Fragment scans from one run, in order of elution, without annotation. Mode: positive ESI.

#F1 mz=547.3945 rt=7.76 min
mass=311.1874, height=100.0
mass=329.1991, height=54.0
mass=293.1767, height=43.2
mass=545.4032, height=37.6
mass=547.4002, height=34.8
mass=475.2628, height=27.1
mass=330.2026, height=21.2
mass=531.3357, height=20.7
mass=312.1925, height=20.2
mass=263.1200, height=17.4
mass=294.1745, height=16.6
mass=166.0935, height=16.1
mass=268.1367, height=14.3
mass=175.0844, height=14.1
mass=519.0080, height=14.1
mass=401.2250, height=13.8
mass=406.2382, height=13.5
mass=146.0708, height=13.3
mass=179.9502, height=13.3
mass=206.8741, height=13.3
mass=196.0276, height=13.0
mass=285.9603, height=13.0

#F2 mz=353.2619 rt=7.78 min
mass=353.2660, height=100.0
mass=351.2834, height=11.9
mass=311.1877, height=10.8
mass=351.2410, height=8.5
mass=295.0788, height=8.1
mass=170.9976, height=7.6
mass=205.1259, height=7.5
mass=220.9357, height=7.5
mass=343.0344, height=7.4
mass=103.0629, height=7.2
mass=205.2086, height=7.2
mass=313.1492, height=7.2
mass=189.0137, height=6.7
mass=196.0974, height=6.7
mass=248.1264, height=6.7
mass=109.1097, height=6.5
mass=203.1071, height=6.4
mass=311.1593, height=6.4
mass=142.9979, height=6.2
mass=163.1162, height=6.2
mass=209.0956, height=6.2
mass=276.1247, height=6.2

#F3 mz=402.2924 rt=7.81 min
mass=402.2983, height=100.0
mass=400.2795, height=25.3
mass=381.1431, height=14.1
mass=321.2383, height=12.7
mass=322.2411, height=12.5
mass=103.9884, height=12.2
mass=296.6740, height=11.4
mass=399.3217, height=10.5
mass=307.1695, height=9.9
mass=363.8661, height=9.9
mass=323.2243, height=9.7
mass=332.2861, height=9.7
mass=370.1393, height=9.7
mass=378.0255, height=9.7
mass=318.1313, height=9.4
mass=299.2507, height=9.2
mass=342.1060, height=9.2
mass=349.0915, height=9.2
mass=326.1579, height=9.0
mass=223.0668, height=8.6
mass=275.1796, height=8.6
mass=317.0389, height=8.4

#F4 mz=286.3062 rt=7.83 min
mass=286.3099, height=100.0
mass=220.9387, height=16.1
mass=284.2896, height=12.7
mass=283.7870, height=9.7
mass=148.0540, height=9.2
mass=280.1275, height=8.8
mass=142.1186, height=8.6
mass=268.3135, height=8.6
mass=102.0913, height=8.3
mass=109.8677, height=8.1
mass=107.9630, height=7.9
mass=197.0237, height=7.8
mass=118.9215, height=7.6
mass=168.0667, height=7.6
mass=90.9732, height=7.2
mass=174.8185, height=7.1
mass=192.2065, height=7.1
mass=217.1026, height=7.1
mass=215.0459, height=6.5
mass=243.1045, height=6.5
mass=253.1963, height=6.5
mass=140.1066, height=6.3

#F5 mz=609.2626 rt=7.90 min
mass=609.2694, height=100.0
mass=550.2578, height=17.4
mass=503.2403, height=14.8
mass=504.2423, height=14.6
mass=591.2623, height=13.3
mass=551.2612, height=10.3
mass=210.1450, height=10.0
mass=606.4002, height=9.8
mass=592.2565, height=8.9
mass=283.1133, height=8.8
mass=549.2465, height=8.8
mass=476.2106, height=8.6
mass=521.2537, height=8.3
mass=237.1553, height=8.0
mass=354.1483, height=7.8
mass=510.6086, height=7.0
mass=522.2586, height=6.9
mass=338.2442, height=6.8
mass=474.2099, height=6.8
mass=441.1501, height=6.5
mass=126.0665, height=6.1
mass=372.0320, height=6.1

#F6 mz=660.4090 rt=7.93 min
mass=420.2366, height=100.0
mass=261.1307, height=47.0
mass=260.1238, height=44.8
mass=363.1944, height=40.2
mass=488.2773, height=30.1
mass=533.3094, height=30.1
mass=220.1300, height=29.2
mass=334.1982, height=27.9
mass=187.1332, height=27.0
mass=306.1690, height=27.0
mass=627.0471, height=27.0
mass=250.0982, height=26.0
mass=334.2447, height=25.6
mass=374.1966, height=24.7
mass=291.2384, height=23.7
mass=335.1892, height=23.7
mass=459.3117, height=23.7
mass=318.1304, height=23.3
mass=337.1510, height=23.3
mass=386.1165, height=23.3
mass=615.3503, height=23.3
mass=285.2004, height=22.8

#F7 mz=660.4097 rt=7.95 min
mass=420.2299, height=100.0
mass=260.1262, height=61.1
mass=263.1318, height=59.3
mass=505.2937, height=56.9
mass=210.1515, height=50.3
mass=472.2740, height=50.3
mass=323.1923, height=47.3
mass=182.1494, height=46.7
mass=334.2010, height=45.5
mass=363.1826, height=44.9
mass=318.1351, height=40.1
mass=491.3081, height=35.3
mass=379.2108, height=34.7
mass=439.8167, height=34.1
mass=496.9622, height=34.1
mass=168.1030, height=32.9
mass=252.1241, height=32.9
mass=641.2792, height=32.9
mass=250.1056, height=31.7
mass=264.1465, height=31.7
mass=224.1711, height=31.1
mass=288.1558, height=31.1

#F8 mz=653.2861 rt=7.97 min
mass=579.2585, height=100.0
mass=582.2821, height=40.9
mass=580.2633, height=37.2
mass=479.2149, height=33.9
mass=632.6439, height=30.6
mass=581.2693, height=30.2
mass=226.9509, height=29.7
mass=552.2358, height=29.3
mass=551.2368, height=27.7
mass=635.2971, height=24.4
mass=625.2504, height=24.0
mass=307.1800, height=23.6
mass=537.2388, height=22.7
mass=619.2913, height=22.3
mass=268.2509, height=21.9
mass=609.3135, height=21.9
mass=425.8464, height=21.5
mass=486.1599, height=21.5
mass=580.3594, height=20.7
mass=227.1788, height=20.2
mass=462.8330, height=19.8
mass=465.1927, height=19.8

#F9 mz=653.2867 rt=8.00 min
mass=653.2959, height=100.0
mass=579.2575, height=29.5
mass=580.2604, height=21.7
mass=479.2046, height=9.3
mass=210.1503, height=8.6
mass=478.2049, height=7.6
mass=593.2724, height=7.3
mass=491.2075, height=6.8
mass=650.4048, height=5.4
mass=619.2857, height=5.3
mass=250.2102, height=5.2
mass=461.2260, height=5.2
mass=309.2098, height=5.1
mass=379.1793, height=5.1
mass=581.2660, height=5.1
mass=582.2749, height=5.1
mass=651.2806, height=5.1
mass=285.3003, height=5.0
mass=303.1086, height=5.0
mass=107.0817, height=4.9
mass=574.3381, height=4.9
mass=522.5641, height=4.8

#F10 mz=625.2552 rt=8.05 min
mass=503.2430, height=100.0
mass=521.2667, height=88.8
mass=451.2178, height=85.1
mass=479.2404, height=76.7
mass=538.2533, height=76.7
mass=493.2689, height=71.0
mass=452.2313, height=70.1
mass=466.2410, height=70.1
mass=567.2501, height=65.4
mass=565.2278, height=61.7
mass=492.2301, height=58.0
mass=220.9405, height=53.3
mass=449.1735, height=52.3
mass=390.7025, height=46.8
mass=492.2610, height=46.8
mass=386.1914, height=45.8
mass=452.8295, height=45.8
mass=430.1737, height=44.9
mass=566.6990, height=44.9
mass=623.3770, height=43.9
mass=449.2663, height=43.0
mass=523.2834, height=43.0

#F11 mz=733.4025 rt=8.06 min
mass=733.4113, height=100.0
mass=451.2306, height=48.3
mass=452.2251, height=19.2
mass=407.2397, height=15.0
mass=341.1605, height=14.8
mass=143.1121, height=12.5
mass=305.1779, height=11.8
mass=210.1536, height=11.5
mass=265.0236, height=11.1
mass=277.1404, height=11.1
mass=427.1944, height=10.9
mass=547.7800, height=10.6
mass=644.8487, height=10.4
mass=731.5049, height=10.4
mass=169.0382, height=10.2
mass=599.8474, height=10.2
mass=696.3270, height=10.2
mass=380.2964, height=9.7
mass=215.0896, height=9.5
mass=341.0429, height=9.5
mass=381.0148, height=9.5
mass=447.2984, height=9.5

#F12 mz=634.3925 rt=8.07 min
mass=634.4006, height=100.0
mass=239.0892, height=34.6
mass=352.1721, height=17.0
mass=240.0944, height=16.8
mass=632.3821, height=15.9
mass=210.1464, height=12.2
mass=479.2770, height=9.3
mass=241.0957, height=8.1
mass=232.1357, height=7.9
mass=497.1425, height=7.7
mass=353.1734, height=7.6
mass=366.1847, height=7.2
mass=459.2857, height=6.3
mass=226.9507, height=6.2
mass=225.1732, height=5.6
mass=564.8101, height=5.4
mass=133.1030, height=5.3
mass=396.4355, height=5.3
mass=430.9542, height=5.3
mass=433.5155, height=5.3
mass=224.1560, height=5.2
mass=294.9453, height=5.1

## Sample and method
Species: Cyanobacteria
Instrument: maXis
Preparation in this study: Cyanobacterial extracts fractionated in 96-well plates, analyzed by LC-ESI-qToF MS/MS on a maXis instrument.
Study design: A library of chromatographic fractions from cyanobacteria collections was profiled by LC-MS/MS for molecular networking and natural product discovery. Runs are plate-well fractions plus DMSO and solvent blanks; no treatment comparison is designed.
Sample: method: LC-ESI-qToF MS/MS, maXis
Dataset: Cyanobacteria
